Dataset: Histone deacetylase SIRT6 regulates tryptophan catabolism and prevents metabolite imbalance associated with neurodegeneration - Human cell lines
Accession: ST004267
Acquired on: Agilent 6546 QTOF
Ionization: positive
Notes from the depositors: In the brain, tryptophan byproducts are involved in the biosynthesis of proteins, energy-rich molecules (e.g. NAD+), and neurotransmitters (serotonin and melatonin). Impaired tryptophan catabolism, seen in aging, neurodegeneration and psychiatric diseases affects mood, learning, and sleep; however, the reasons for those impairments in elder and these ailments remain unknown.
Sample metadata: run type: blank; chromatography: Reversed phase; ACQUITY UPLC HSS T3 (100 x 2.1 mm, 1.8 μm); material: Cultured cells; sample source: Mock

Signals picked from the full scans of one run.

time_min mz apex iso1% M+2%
14.90 421.316 1.1e4 - -
14.90 630.477 1.0e4 - -
14.92 162.907 3.8e4 - -
14.92 766.537 2.7e4 52 -
14.92 415.302 2.5e4 30 -
14.92 410.347 2.4e4 - -
14.92 804.262 1.2e4 69 64
14.92 932.738 9.9e3 - -
14.94 907.348 4.3e4 57 19
14.94 902.392 2.1e4 68 35
14.94 885.366 1.7e4 59 -
14.94 366.320 1.6e4 - -
14.94 115.123 1.3e4 - -
14.94 723.492 1.1e4 - -
14.94 923.322 1.1e4 64 -
14.96 930.424 6.7e4 58 25
14.96 722.503 2.4e4 - -
14.96 806.489 1.3e4 - -
14.96 443.297 1.1e4 - -
14.96 198.185 1.0e4 - -
14.96 943.419 9.2e3 81 -
14.98 725.508 5.7e4 41 -
14.98 399.271 1.2e4 - -
14.98 732.587 9.3e3 - -
15.00 678.478 3.7e4 - -
15.00 228.232 1.7e4 - -
15.00 118.122 1.2e4 - -
15.02 375.321 4.3e4 - -
15.02 173.078 2.7e4 - -
15.02 352.245 2.4e4 - -
15.02 697.476 1.5e4 - -
15.02 113.071 1.3e4 - -
15.04 712.487 2.3e4 42 -
15.04 692.518 2.1e4 - -
15.04 196.154 2.1e4 - -
15.04 747.490 2.0e4 - -
15.04 905.718 1.1e4 64 -
15.04 504.359 9.7e3 - -
15.07 634.451 3.9e4 38 -
15.07 414.182 3.2e4 - -
15.07 283.224 2.3e4 - -
15.07 306.300 2.0e4 - -
15.07 771.512 1.5e4 - -
15.07 764.519 1.5e4 50 -
15.07 766.557 1.1e4 - -
15.07 194.153 9.0e3 - -
15.09 378.263 2.2e4 - -
15.09 700.556 2.1e4 48 -
15.09 102.074 1.4e4 - -
15.09 740.518 1.2e4 51 -
15.11 590.425 4.4e4 41 -
15.11 650.643 1.7e4 - -
15.11 595.379 1.5e4 - -
15.11 618.455 1.2e4 - -
15.11 660.315 1.1e4 - -
15.11 463.342 1.0e4 - -
15.11 344.227 9.2e3 - -
15.13 342.299 2.9e4 30 -
15.15 546.399 3.6e4 40 -
15.15 371.276 2.1e4 - -
15.15 551.353 1.9e4 - -
15.15 768.549 1.6e4 - -
15.15 574.430 1.3e4 - -
15.17 931.734 1.6e4 - -
15.17 406.352 1.0e4 - -
15.17 727.514 9.0e3 - -
15.19 375.321 5.8e4 - -
15.19 352.245 2.6e4 - -
15.19 502.374 2.1e4 - -
15.19 507.328 1.5e4 - -
15.19 530.404 1.5e4 - -
15.19 261.130 1.4e4 - -
15.21 486.378 1.4e4 - -
15.21 398.326 1.4e4 - -
15.21 442.351 1.4e4 - -
15.21 443.806 1.1e4 - -
15.21 864.624 1.1e4 - -
15.23 996.602 1.7e4 55 -
15.23 749.509 1.1e4 - -
15.23 441.329 9.9e3 - -
15.25 952.576 3.3e4 70 -
15.25 891.751 1.9e4 - -
15.25 125.090 1.4e4 - -
15.25 957.531 1.2e4 67 -
15.25 228.232 1.2e4 - -
15.25 414.263 1.1e4 - -
15.27 820.597 1.7e4 53 -
15.27 622.463 1.1e4 - -
15.30 441.188 5.1e4 - -
15.30 908.550 4.8e4 79 31
15.30 913.505 1.9e4 55 -
15.30 936.583 1.3e4 59 -
15.32 476.321 2.2e4 - -
15.32 739.504 1.5e4 - -
15.34 864.524 5.7e4 55 17
15.34 217.104 3.1e4 - -
15.34 776.571 2.5e4 44 -
15.34 869.479 2.0e4 61 -
15.34 892.554 1.7e4 57 -
15.36 656.529 2.8e4 41 -
15.36 825.452 2.1e4 - -
15.36 443.297 1.7e4 - -
15.36 156.138 1.3e4 - -
15.38 820.498 5.5e4 52 18
15.38 738.503 2.8e4 - -
15.38 826.457 1.8e4 - -
15.38 848.528 1.8e4 54 -
15.38 487.323 1.3e4 - -
15.38 526.393 1.1e4 - -
15.38 748.494 9.5e3 - -
15.40 890.748 5.7e4 - -
15.40 776.471 4.5e4 52 19
15.40 804.498 2.1e4 - -
15.40 422.347 1.9e4 31 -
15.40 781.426 1.8e4 60 -
15.40 336.289 1.8e4 - -
15.40 466.373 1.7e4 - -
15.40 482.367 1.1e4 - -
15.40 438.342 1.1e4 - -
15.40 510.399 1.0e4 - -
15.42 693.475 3.6e4 40 -
15.42 116.107 3.4e4 - -
15.42 522.596 9.1e3 - -
15.44 732.445 3.1e4 49 -
15.44 716.549 2.7e4 - -
15.44 760.477 1.9e4 61 -
15.44 737.401 1.6e4 - -
15.44 200.201 1.6e4 - -
15.44 864.624 1.3e4 - -
15.44 709.448 9.7e3 - -
15.46 771.494 2.1e4 - -
15.46 688.419 1.8e4 57 -
15.46 716.448 1.5e4 - -
15.46 113.107 1.3e4 - -
15.46 693.374 1.2e4 - -
15.48 649.448 5.9e4 37 10
15.48 672.524 5.2e4 37 -
15.48 306.169 5.2e4 - -
15.48 941.776 5.0e4 68 -
15.48 337.143 3.1e4 - -
15.48 820.597 2.3e4 - -
15.48 665.422 1.5e4 - -
15.48 123.099 1.2e4 - -
15.48 672.421 1.1e4 - -
15.50 563.402 1.0e4 - -
15.53 621.396 2.1e4 40 -
15.53 648.479 1.3e4 - -
15.53 869.717 1.1e4 63 -
15.53 626.497 9.7e3 - -
15.55 776.571 3.7e4 43 -
15.55 354.276 3.4e4 - -
15.55 386.325 2.2e4 - -
15.55 363.250 1.6e4 - -
15.55 355.245 1.2e4 - -
15.57 577.370 3.1e4 32 -
15.57 399.271 2.3e4 - -
15.57 660.315 1.6e4 - -
15.57 451.362 1.3e4 - -
15.59 737.501 1.6e4 - -
15.61 320.315 4.1e4 26 -
15.61 151.096 2.6e4 - -
15.61 533.344 2.6e4 31 -
15.61 107.070 1.5e4 - -
15.61 298.243 1.1e4 - -
15.61 562.364 9.8e3 - -
15.63 612.503 4.2e4 40 -
15.63 195.122 1.4e4 - -
15.65 489.318 2.6e4 36 -
15.65 407.336 1.8e4 41 -
15.65 684.560 9.2e3 - -
15.67 445.291 2.5e4 33 -
15.67 550.627 1.1e4 - -
15.69 363.310 6.8e4 23 -
15.69 336.323 2.5e4 - -
15.69 344.315 2.4e4 - -
15.69 399.393 2.4e4 - -
15.69 401.265 1.9e4 - -
15.69 376.318 1.8e4 - -
15.69 366.297 1.0e4 - -
15.69 914.747 9.3e3 - -
15.71 320.286 9.0e3 - -
15.73 508.187 4.1e4 - -
15.73 885.710 1.3e4 - -
15.73 884.700 1.1e4 - -
15.75 463.129 2.3e4 - -
15.75 306.300 1.4e4 - -
15.75 360.216 1.1e4 - -
15.75 338.305 1.1e4 - -
15.78 867.702 1.2e4 - -
15.80 633.148 5.0e4 49 43
15.80 452.336 4.3e4 - -
15.80 841.687 2.2e4 62 -
15.80 228.232 1.6e4 - -
15.80 649.122 1.3e4 - -
15.80 429.260 1.2e4 - -
15.82 685.434 2.6e4 - -
15.82 909.713 2.4e4 62 -
15.82 911.727 1.9e4 56 -
15.82 937.744 1.3e4 - -
15.82 935.728 1.1e4 76 -
15.82 687.564 1.0e4 - -
15.82 648.479 9.6e3 - -
15.84 369.260 1.3e4 - -
15.86 392.336 1.9e4 30 -
15.88 292.284 5.3e4 - -
15.88 319.284 4.5e4 - -
15.88 275.257 3.3e4 - -
15.88 413.286 2.4e4 30 -
15.88 357.239 1.5e4 - -
15.88 408.331 1.4e4 - -
15.90 568.477 6.3e4 34 15
15.90 436.362 3.0e4 28 -
15.90 386.341 2.7e4 32 -
15.90 480.388 2.3e4 - -
15.90 416.383 2.2e4 - -
15.90 415.042 2.1e4 - -
15.90 353.120 1.9e4 - -
15.90 452.357 1.9e4 - -
15.90 393.308 1.3e4 - -
15.92 457.312 2.1e4 - -
15.92 540.409 1.4e4 - -
15.92 417.039 1.3e4 - -
15.92 524.414 1.2e4 - -
15.92 681.482 1.1e4 - -
15.92 584.435 1.1e4 - -
15.94 369.350 1.3e4 - -
15.94 328.320 9.3e3 - -
15.96 654.330 3.8e4 - -
15.96 710.516 3.4e4 25 -
15.96 887.728 1.3e4 - -
15.98 450.320 3.8e4 - -
15.98 397.377 1.5e4 - -
15.98 352.320 1.1e4 - -
16.01 370.331 1.9e4 - -
16.01 791.590 1.6e4 - -
16.01 922.665 9.2e3 - -
16.03 913.743 1.4e4 - -
16.03 686.437 1.2e4 - -
16.05 746.562 7.5e4 44 -
16.05 680.478 2.3e4 - -
16.05 751.516 1.7e4 45 -
16.05 501.338 1.7e4 - -
16.05 496.383 1.7e4 - -
16.05 878.638 1.7e4 - -
16.05 883.697 1.6e4 - -
16.05 774.592 1.5e4 - -
16.07 452.335 3.1e4 - -
16.09 707.490 3.8e4 - -
16.09 730.565 2.9e4 51 25
16.09 890.775 2.6e4 - -
16.09 834.612 2.5e4 52 -
16.09 843.700 1.1e4 - -
16.11 723.464 1.0e4 - -
16.13 663.462 6.6e4 - -
16.13 686.539 5.1e4 - -
16.13 383.330 4.1e4 - -
16.13 492.403 1.1e4 - -
16.15 790.586 3.2e4 - -
16.15 552.482 1.5e4 - -
16.17 524.451 7.0e4 33 -
16.17 620.441 3.3e4 30 -
16.17 644.516 9.9e3 - -
16.19 500.393 6.5e4 31 8
16.19 461.323 6.1e4 30 -
16.19 505.348 2.7e4 38 -
16.19 529.430 2.4e4 33 -
16.19 544.420 1.7e4 - -
16.19 433.270 1.1e4 - -
16.21 599.491 5.7e4 24 -
16.21 351.289 2.0e4 - -
16.21 914.428 1.4e4 67 -
16.21 577.418 1.3e4 - -
16.21 572.483 9.2e3 - -
16.24 547.359 3.3e4 32 -
16.28 334.331 4.8e4 22 -
16.28 311.255 4.1e4 - -
16.28 503.333 3.9e4 - -
16.28 512.440 3.5e4 - -
16.28 664.465 2.4e4 - -
16.28 687.543 2.3e4 - -
16.28 679.438 1.8e4 - -
16.28 885.792 1.6e4 - -
16.28 107.070 1.3e4 - -
16.30 333.299 3.9e4 23 -
16.30 151.096 3.5e4 - -
16.30 421.351 1.8e4 - -
16.30 384.333 1.3e4 - -
16.30 289.273 1.2e4 - -
16.30 460.310 1.0e4 - -
16.32 635.411 2.4e4 37 -
16.34 591.386 3.1e4 32 -
16.34 884.789 2.7e4 - -
16.34 604.549 1.1e4 - -
16.36 470.325 2.7e4 - -
16.42 459.307 3.3e4 - -
16.42 415.281 2.3e4 34 -
16.42 494.440 2.3e4 41 -
16.42 371.255 1.4e4 - -
16.42 632.581 1.3e4 - -
16.42 504.337 1.2e4 - -
16.42 806.241 9.3e3 71 -
16.42 596.507 9.1e3 - -
16.44 450.414 4.1e4 28 -
16.44 406.388 3.8e4 25 -
16.44 508.456 2.8e4 34 -
16.44 485.381 1.7e4 - -
16.46 441.403 1.4e4 - -
16.49 406.351 9.5e3 - -
16.51 448.362 2.9e4 - -
16.51 425.286 1.7e4 - -
16.51 456.367 1.2e4 - -
16.51 441.376 1.0e4 - -
16.53 730.243 5.1e4 - -
16.53 731.244 4.0e4 71 39
16.53 548.466 3.5e4 37 -
16.53 702.211 3.5e4 56 49
16.53 471.328 1.1e4 - -
16.53 707.166 1.0e4 72 -
16.59 452.336 1.1e4 - -
16.65 464.372 5.2e4 40 -
16.65 342.336 1.1e4 - -
16.65 481.312 1.0e4 - -
16.65 881.682 9.8e3 - -
16.72 450.377 1.4e4 - -
16.74 284.910 1.8e4 - -
16.76 270.278 4.7e4 - -
16.76 464.430 3.7e4 31 -
16.76 441.355 1.1e4 - -
16.78 804.602 9.4e3 48 -
16.80 878.554 1.4e4 62 -
16.80 371.315 1.1e4 - -
16.80 286.906 1.0e4 - -
16.82 416.372 6.3e4 30 -
16.82 393.297 3.4e4 26 -
16.82 760.576 2.1e4 52 -
16.86 716.550 5.5e4 42 14
16.88 582.206 5.5e4 39 -
16.88 674.530 1.0e4 - -
16.90 677.479 2.6e4 39 -
16.90 693.454 9.6e3 - -
16.92 633.453 4.8e4 32 -
16.95 649.428 1.3e4 - -
16.97 589.427 7.0e4 31 9
16.99 586.478 1.7e4 - -
17.01 561.375 1.7e4 37 -
17.01 325.270 1.5e4 - -
17.01 605.401 1.4e4 - -
17.03 464.430 4.5e4 34 -
17.03 508.456 2.8e4 35 -
17.03 391.341 2.0e4 - -
17.03 552.482 9.2e3 - -
17.05 321.147 1.1e4 - -
17.07 293.115 5.2e4 25 -
17.07 431.383 5.1e4 32 -
17.07 459.414 1.6e4 - -
17.07 429.297 1.2e4 - -
17.09 103.131 4.4e4 - -
17.11 334.201 1.7e4 - -
17.13 700.556 5.4e4 40 -
17.13 673.527 3.9e4 - -
17.13 764.573 1.9e4 53 -
17.15 629.501 6.0e4 24 -
17.15 763.515 1.7e4 66 -
17.17 852.539 1.3e4 63 -
17.17 406.202 1.0e4 - -
17.20 546.544 1.1e4 - -
17.20 560.560 1.1e4 - -
17.22 265.084 4.8e4 24 -
17.22 186.221 4.2e4 20 -
17.22 516.424 4.1e4 32 -
17.22 118.122 2.8e4 - -
17.22 595.953 1.6e4 - -
17.22 532.420 1.3e4 - -
17.22 235.059 1.2e4 - -
17.22 572.877 1.0e4 - -
17.22 229.951 1.0e4 - -
17.22 326.377 9.8e3 - -
17.24 960.819 5.5e4 65 -
17.24 901.631 3.6e4 77 29
17.24 875.615 3.4e4 73 29
17.24 768.668 3.3e4 54 -
17.24 794.676 3.2e4 57 -
17.24 822.706 2.7e4 - -
17.24 332.330 1.8e4 - -
17.24 428.041 1.7e4 - -
17.24 517.385 1.7e4 - -
17.24 796.695 1.6e4 51 -
17.24 806.684 1.5e4 - -
17.24 276.064 1.4e4 - -
17.24 824.725 1.3e4 57 -
17.24 734.645 1.2e4 - -
17.24 199.126 1.1e4 - -
17.24 577.408 1.1e4 - -
17.24 914.774 1.1e4 - -
17.24 742.617 1.1e4 - -
17.24 832.633 1.1e4 - -
17.24 202.216 1.1e4 - -
17.24 810.713 1.1e4 - -
17.24 834.714 1.0e4 - -
17.24 494.405 1.0e4 - -
